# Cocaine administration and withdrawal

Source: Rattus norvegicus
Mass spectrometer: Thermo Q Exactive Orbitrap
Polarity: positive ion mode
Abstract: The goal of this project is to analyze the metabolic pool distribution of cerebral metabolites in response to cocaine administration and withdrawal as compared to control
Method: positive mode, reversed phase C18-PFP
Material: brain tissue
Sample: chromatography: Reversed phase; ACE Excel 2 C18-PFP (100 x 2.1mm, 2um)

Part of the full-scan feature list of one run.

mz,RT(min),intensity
388.5,3.54,3.4e4
877.0,3.54,3.1e4
701.4,3.54,2.8e4
390.3,3.55,1.0e5
218.1,3.55,7.0e4
610.5,3.56,3.5e4
125.2,3.56,3.3e4
618.8,3.56,2.9e4
886.0,3.56,2.5e4
416.3,3.57,4.9e4
399.3,3.57,4.4e4
226.1,3.57,3.2e4
824.3,3.57,2.7e4
230.1,3.57,2.1e4
764.6,3.58,7.2e4
208.1,3.58,5.6e4
209.2,3.58,4.9e4
224.1,3.58,4.6e4
206.9,3.58,4.6e4
225.1,3.58,3.3e4
378.1,3.58,2.6e4
343.2,3.59,8.4e4
344.2,3.59,3.4e4
347.2,3.59,2.4e4
496.4,3.59,2.3e4
955.2,3.59,2.3e4
468.2,3.59,2.1e4
306.2,3.60,7.5e4
346.3,3.60,3.9e4
290.2,3.60,3.4e4
221.1,3.60,2.9e4
828.8,3.60,1.0e5
204.2,3.60,9.9e4
369.3,3.60,2.3e4
371.2,3.61,8.6e4
911.6,3.61,2.7e4
786.6,3.61,2.4e4
740.4,3.62,7.9e4
370.7,3.62,7.1e4
813.1,3.62,6.7e4
362.4,3.62,6.2e4
438.4,3.62,5.7e4
381.7,3.62,4.9e4
884.6,3.62,3.9e4
935.8,3.62,3.5e4
870.1,3.62,3.2e4
829.5,3.62,3.1e4
861.6,3.62,3.1e4
748.9,3.62,2.9e4
318.2,3.62,2.7e4
896.8,3.62,2.2e4
304.2,3.62,6.1e4
421.3,3.62,3.5e4
910.4,3.62,2.3e4
377.2,3.63,3.8e4
892.6,3.63,2.1e4
95.2,3.64,6.8e4
162.1,3.64,5.2e4
518.4,3.64,3.1e4
86.5,3.65,2.5e4
273.2,3.65,4.3e4
235.1,3.66,5.0e4
352.3,3.66,4.8e4
394.3,3.66,4.4e4
268.0,3.66,4.4e4
80.3,3.66,3.2e4
251.1,3.66,2.6e4
836.1,3.67,4.7e4
141.2,3.67,4.2e4
158.2,3.67,3.2e4
286.1,3.67,3.0e4
384.3,3.68,6.3e4
784.3,3.68,5.3e4
403.8,3.68,5.2e4
345.2,3.68,4.8e4
393.4,3.68,3.8e4
362.2,3.68,3.1e4
669.3,3.68,7.0e4
460.4,3.68,6.0e4
121.1,3.68,3.4e4
287.1,3.68,3.4e4
294.2,3.68,2.6e4
220.1,3.69,4.4e4
540.4,3.69,4.2e4
877.2,3.70,2.4e4
817.5,3.70,2.1e4
382.0,3.70,4.5e4
176.1,3.70,3.7e4
906.7,3.70,2.8e4
330.3,3.71,7.2e4
913.1,3.71,4.1e4
416.2,3.72,4.5e4
89.2,3.72,2.5e4
282.1,3.72,2.5e4
312.9,3.73,5.2e4
998.5,3.73,4.0e4
563.3,3.73,3.6e4
404.3,3.73,2.8e4
83.0,3.73,2.8e4
727.2,3.73,2.6e4
386.3,3.73,2.6e4
391.4,3.73,2.4e4
868.1,3.73,2.4e4
310.3,3.73,2.2e4
933.0,3.73,2.1e4
429.9,3.73,1.1e5
406.3,3.73,1.0e5
414.7,3.73,1.0e5
415.7,3.73,9.5e4
394.1,3.73,9.0e4
407.1,3.73,8.7e4
490.0,3.73,8.1e4
475.9,3.73,7.6e4
320.9,3.73,6.4e4
477.1,3.73,6.0e4
360.2,3.73,5.8e4
431.0,3.73,5.8e4
557.8,3.73,5.6e4
363.2,3.73,5.6e4
400.0,3.73,5.1e4
828.4,3.73,5.1e4
555.7,3.73,5.1e4
409.1,3.73,4.6e4
402.2,3.73,4.4e4
478.3,3.73,4.4e4
190.1,3.73,4.3e4
290.0,3.73,4.2e4
321.9,3.73,3.9e4
833.5,3.73,3.9e4
385.6,3.73,3.7e4
474.9,3.73,3.6e4
940.8,3.73,3.5e4
425.7,3.73,3.5e4
558.9,3.73,3.5e4
482.4,3.73,3.5e4
320.2,3.73,2.9e4
318.5,3.73,2.9e4
461.2,3.73,2.9e4
317.4,3.73,2.8e4
410.1,3.73,2.7e4
403.2,3.73,2.5e4
398.1,3.73,2.5e4
328.2,3.73,2.5e4
728.0,3.73,2.4e4
374.1,3.73,2.4e4
411.1,3.73,2.4e4
319.3,3.73,2.3e4
561.6,3.73,2.2e4
459.3,3.73,2.2e4
359.2,3.74,7.6e4
999.1,3.74,5.7e4
562.4,3.74,4.2e4
362.2,3.74,3.8e4
373.1,3.74,3.8e4
312.1,3.74,3.7e4
399.2,3.74,3.2e4
992.0,3.74,3.1e4
990.1,3.74,2.9e4
461.6,3.74,2.7e4
804.5,3.74,2.5e4
812.6,3.74,2.5e4
914.4,3.74,2.5e4
951.4,3.74,2.4e4
979.6,3.74,2.3e4
270.1,3.74,2.2e4
941.3,3.74,2.2e4
361.2,3.75,7.0e4
345.2,3.75,5.2e4
795.8,3.75,3.1e4
276.2,3.75,3.0e4
426.0,3.75,2.6e4
297.1,3.75,2.5e4
277.1,3.75,2.4e4
921.8,3.75,2.2e4
805.0,3.75,2.2e4
874.1,3.75,2.2e4
383.1,3.75,2.1e4
898.9,3.75,9.1e4
376.1,3.75,5.6e4
379.0,3.75,4.8e4
346.3,3.75,4.3e4
831.9,3.75,4.1e4
917.9,3.75,2.7e4
854.0,3.75,2.7e4
902.5,3.75,2.5e4
775.7,3.75,2.2e4
985.3,3.75,2.1e4
898.3,3.76,8.3e4
904.9,3.76,3.8e4
890.9,3.76,3.7e4
910.2,3.76,2.8e4
333.3,3.76,2.7e4
955.4,3.76,2.5e4
926.5,3.76,2.4e4
842.1,3.76,2.1e4
890.3,3.77,8.3e4
879.4,3.77,6.0e4
900.3,3.77,5.6e4
103.2,3.77,5.2e4
954.7,3.77,3.5e4
